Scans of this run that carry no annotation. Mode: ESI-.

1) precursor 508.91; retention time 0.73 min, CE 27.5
166.87 <100>

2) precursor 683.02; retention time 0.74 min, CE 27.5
622.80 <16>; 502.97 <9>; 340.92 <100>; 280.84 <8>

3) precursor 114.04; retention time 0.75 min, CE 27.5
114.13 <100>

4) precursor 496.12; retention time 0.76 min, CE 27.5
340.96 <13>; 178.98 <4>; 160.93 <10>; 153.98 <100>

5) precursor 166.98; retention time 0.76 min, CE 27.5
166.98 <100>; 123.91 <26>; 123.08 <1>; 106.84 <4>

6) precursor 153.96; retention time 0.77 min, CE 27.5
153.96 <100>; 136.99 <11>; 136.02 <11>; 110.11 <1>; 109.00 <1>
92.98 <1>

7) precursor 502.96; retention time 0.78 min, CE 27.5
484.96 <67>; 467.04 <4>; 443.04 <7>; 425.10 <100>; 340.87 <11>
280.87 <35>; 262.87 <19>; 221.14 <21>; 178.99 <12>; 161.05 <9>

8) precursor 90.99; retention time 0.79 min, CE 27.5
90.90 <100>; 89.03 <3>; 70.99 <7>; 59.07 <4>

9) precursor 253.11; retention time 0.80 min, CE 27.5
179.03 <100>; 178.43 <16>; 160.94 <58>; 151.00 <12>; 148.87 <7>
142.97 <52>; 130.99 <14>; 124.97 <5>; 118.95 <44>; 112.94 <34>
100.92 <46>; 91.06 <14>; 88.94 <32>; 87.02 <8>

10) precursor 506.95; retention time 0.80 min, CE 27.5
253.01 <100>

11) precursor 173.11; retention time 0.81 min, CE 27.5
173.00 <20>; 131.10 <100>

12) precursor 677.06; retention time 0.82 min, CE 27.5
503.18 <100>; 485.13 <7>; 442.96 <5>; 425.20 <19>; 340.92 <26>
280.99 <5>; 221.17 <4>

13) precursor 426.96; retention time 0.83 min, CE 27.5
173.00 <100>; 131.04 <7>

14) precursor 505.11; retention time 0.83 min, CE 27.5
485.96 <22>; 425.90 <44>; 424.72 <7>; 342.99 <6>; 341.95 <100>
340.95 <63>; 325.17 <10>; 324.06 <55>; 323.07 <29>; 281.90 <9>
280.74 <9>; 263.80 <4>; 222.14 <6>; 221.05 <11>; 180.03 <21>
178.98 <40>; 161.92 <5>; 160.96 <9>

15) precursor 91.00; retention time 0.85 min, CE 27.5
90.92 <100>; 88.95 <4>; 70.99 <7>; 59.02 <6>

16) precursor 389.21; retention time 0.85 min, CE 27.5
372.08 <100>; 327.98 <15>; 285.11 <33>; 164.93 <48>

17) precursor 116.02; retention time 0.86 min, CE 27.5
116.17 <100>; 100.08 <1>; 97.07 <1>; 87.01 <1>; 86.06 <1>
72.03 <1>; 67.99 <1>; 59.08 <1>

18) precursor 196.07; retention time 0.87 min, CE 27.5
178.01 <16>; 164.94 <8>; 153.98 <100>; 152.05 <6>; 133.99 <33>
109.97 <6>

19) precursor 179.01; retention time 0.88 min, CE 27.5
178.99 <100>; 161.03 <6>; 151.02 <6>; 150.15 <2>; 143.01 <3>
136.85 <3>; 135.96 <41>; 135.07 <4>; 76.93 <2>

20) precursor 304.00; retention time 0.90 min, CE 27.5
225.00 <10>; 223.99 <100>; 221.90 <4>; 205.99 <7>; 149.06 <6>
109.93 <37>

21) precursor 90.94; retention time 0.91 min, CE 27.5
90.91 <100>; 88.91 <4>; 70.93 <9>; 58.98 <6>

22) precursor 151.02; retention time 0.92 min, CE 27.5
150.87 <100>; 108.00 <6>

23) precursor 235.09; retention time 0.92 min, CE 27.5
235.00 <28>; 220.22 <7>; 190.95 <4>; 189.95 <7>; 170.97 <35>
169.07 <4>; 152.85 <9>; 127.05 <15>; 124.01 <100>; 106.90 <70>
80.84 <6>

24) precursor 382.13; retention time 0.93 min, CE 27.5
364.06 <5>; 266.09 <15>; 249.97 <29>; 207.13 <8>; 206.01 <100>
133.99 <13>; 115.02 <5>

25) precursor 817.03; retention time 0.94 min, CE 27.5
664.92 <100>; 604.83 <22>; 587.18 <9>; 545.17 <11>; 503.05 <38>
340.93 <13>; 323.05 <4>

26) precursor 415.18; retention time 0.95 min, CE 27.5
280.69 <5>; 262.48 <10>; 253.15 <42>; 234.99 <15>; 221.17 <16>
179.04 <100>; 160.89 <25>; 142.97 <23>; 131.05 <7>

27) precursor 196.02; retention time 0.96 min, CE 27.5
178.96 <100>; 152.04 <53>; 135.05 <35>; 134.07 <9>

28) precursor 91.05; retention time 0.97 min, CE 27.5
90.94 <100>; 88.88 <4>; 70.88 <8>; 58.99 <6>

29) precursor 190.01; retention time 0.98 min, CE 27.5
146.02 <100>; 88.96 <5>

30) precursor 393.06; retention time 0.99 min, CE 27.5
195.97 <100>

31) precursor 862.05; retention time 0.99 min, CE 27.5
665.08 <100>; 647.06 <6>; 604.87 <13>; 587.24 <10>; 545.23 <7>
503.06 <28>; 340.98 <7>

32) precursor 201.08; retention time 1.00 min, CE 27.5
155.99 <100>

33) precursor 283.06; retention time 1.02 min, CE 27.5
151.95 <4>; 150.92 <100>

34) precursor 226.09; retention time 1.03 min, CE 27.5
209.04 <6>; 208.00 <100>; 182.01 <25>; 165.05 <17>; 163.77 <12>
154.04 <27>; 145.99 <36>; 127.96 <5>; 110.11 <5>; 89.02 <6>

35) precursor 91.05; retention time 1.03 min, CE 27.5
90.89 <100>; 88.95 <5>; 70.98 <11>; 59.02 <7>

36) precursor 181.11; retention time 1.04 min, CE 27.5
180.95 <100>; 138.95 <4>; 138.01 <58>; 136.89 <4>; 121.93 <3>

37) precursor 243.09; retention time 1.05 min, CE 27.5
183.02 <18>; 152.91 <100>

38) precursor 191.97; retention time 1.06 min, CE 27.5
148.05 <100>

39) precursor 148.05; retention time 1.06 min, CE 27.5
147.98 <100>; 130.01 <1>; 121.08 <1>; 120.08 <4>; 118.97 <4>
104.03 <1>

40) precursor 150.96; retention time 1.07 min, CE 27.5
150.99 <100>; 100.04 <13>; 50.22 <14>

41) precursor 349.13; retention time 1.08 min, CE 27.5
289.04 <4>; 259.05 <100>; 196.10 <6>; 187.01 <75>; 145.12 <4>

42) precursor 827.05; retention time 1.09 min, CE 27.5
767.11 <10>; 749.18 <29>; 707.40 <16>; 664.94 <70>; 605.02 <7>
587.04 <31>; 545.28 <17>; 502.96 <31>; 502.33 <5>; 323.13 <100>

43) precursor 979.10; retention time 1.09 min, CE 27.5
829.08 <6>; 828.24 <4>; 827.12 <100>; 766.89 <8>; 749.16 <5>
664.99 <19>; 502.86 <5>; 323.23 <7>

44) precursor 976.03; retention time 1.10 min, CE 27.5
827.09 <100>; 767.21 <8>; 664.97 <17>; 323.11 <6>

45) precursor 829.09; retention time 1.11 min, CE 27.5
767.96 <8>; 767.00 <14>; 750.13 <13>; 749.16 <15>; 708.30 <9>
707.24 <12>; 666.11 <54>; 665.03 <100>; 605.94 <15>; 604.87 <30>
588.13 <9>; 587.01 <24>; 546.29 <11>; 545.17 <16>; 503.97 <21>
502.94 <67>; 424.77 <7>; 342.01 <5>; 340.94 <27>; 324.21 <6>
323.07 <18>

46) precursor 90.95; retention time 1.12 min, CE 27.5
90.96 <100>; 89.00 <4>; 71.02 <7>; 58.93 <6>

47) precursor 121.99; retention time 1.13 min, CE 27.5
121.93 <100>; 78.04 <6>

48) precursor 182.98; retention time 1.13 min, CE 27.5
164.97 <100>

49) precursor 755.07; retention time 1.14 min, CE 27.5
425.99 <6>; 409.13 <5>; 408.00 <100>; 272.97 <7>

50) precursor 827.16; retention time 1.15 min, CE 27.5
766.92 <22>; 748.98 <33>; 707.21 <12>; 665.11 <100>; 586.91 <17>
503.01 <57>; 485.16 <6>; 443.07 <7>; 383.21 <5>; 340.89 <13>

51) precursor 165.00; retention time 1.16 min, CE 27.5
164.91 <100>; 137.94 <4>; 136.93 <76>

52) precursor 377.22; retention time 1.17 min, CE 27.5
347.09 <11>; 346.00 <100>; 134.06 <8>

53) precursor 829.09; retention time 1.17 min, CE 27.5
767.94 <6>; 766.99 <12>; 750.18 <7>; 749.11 <25>; 707.31 <8>
666.14 <24>; 665.02 <100>; 604.79 <9>; 588.03 <5>; 586.99 <23>
545.21 <7>; 504.16 <7>; 502.97 <45>; 442.88 <6>; 341.02 <5>
324.14 <5>; 323.12 <40>

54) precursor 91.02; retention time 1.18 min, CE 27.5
90.86 <100>; 88.98 <5>; 70.94 <9>; 58.96 <7>

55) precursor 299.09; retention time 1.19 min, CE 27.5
168.06 <6>; 166.90 <100>

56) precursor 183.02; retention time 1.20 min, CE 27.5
164.98 <100>

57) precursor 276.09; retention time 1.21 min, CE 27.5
258.14 <10>; 257.18 <5>; 215.89 <9>; 186.90 <5>; 185.88 <97>
160.96 <100>; 156.10 <7>; 142.90 <7>; 113.96 <43>; 100.91 <45>

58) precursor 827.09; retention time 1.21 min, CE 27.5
766.93 <21>; 749.07 <35>; 707.28 <12>; 665.02 <100>; 604.89 <9>
586.93 <13>; 545.32 <6>; 502.97 <55>; 485.06 <6>; 442.85 <9>
383.10 <6>; 340.93 <15>

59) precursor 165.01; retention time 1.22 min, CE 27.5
164.96 <100>; 149.03 <7>; 137.97 <4>; 136.93 <85>; 121.00 <5>

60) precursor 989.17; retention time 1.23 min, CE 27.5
929.01 <9>; 911.22 <11>; 869.18 <4>; 827.05 <100>; 766.82 <10>
749.21 <10>; 707.14 <12>; 664.95 <41>; 604.89 <6>; 587.10 <9>
502.72 <9>; 323.19 <23>

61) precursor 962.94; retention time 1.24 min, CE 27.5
843.31 <5>; 827.15 <100>; 826.48 <14>; 767.04 <7>; 749.14 <6>
665.04 <24>; 502.95 <4>

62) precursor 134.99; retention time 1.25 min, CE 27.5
134.96 <100>; 91.98 <2>

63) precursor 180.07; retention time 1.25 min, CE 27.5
180.02 <19>; 162.91 <100>; 136.08 <11>; 118.95 <11>; 92.98 <10>

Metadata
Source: Rattus norvegicus
MS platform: Thermo Q Exactive Orbitrap
Sample: method: negative mode, reversed phase C18-PFP; material: brain tissue; chromatography: Reversed phase; ACE Excel 2 C18-PFP (100 x 2.1mm, 2um)
Project: Cocaine administration and withdrawal
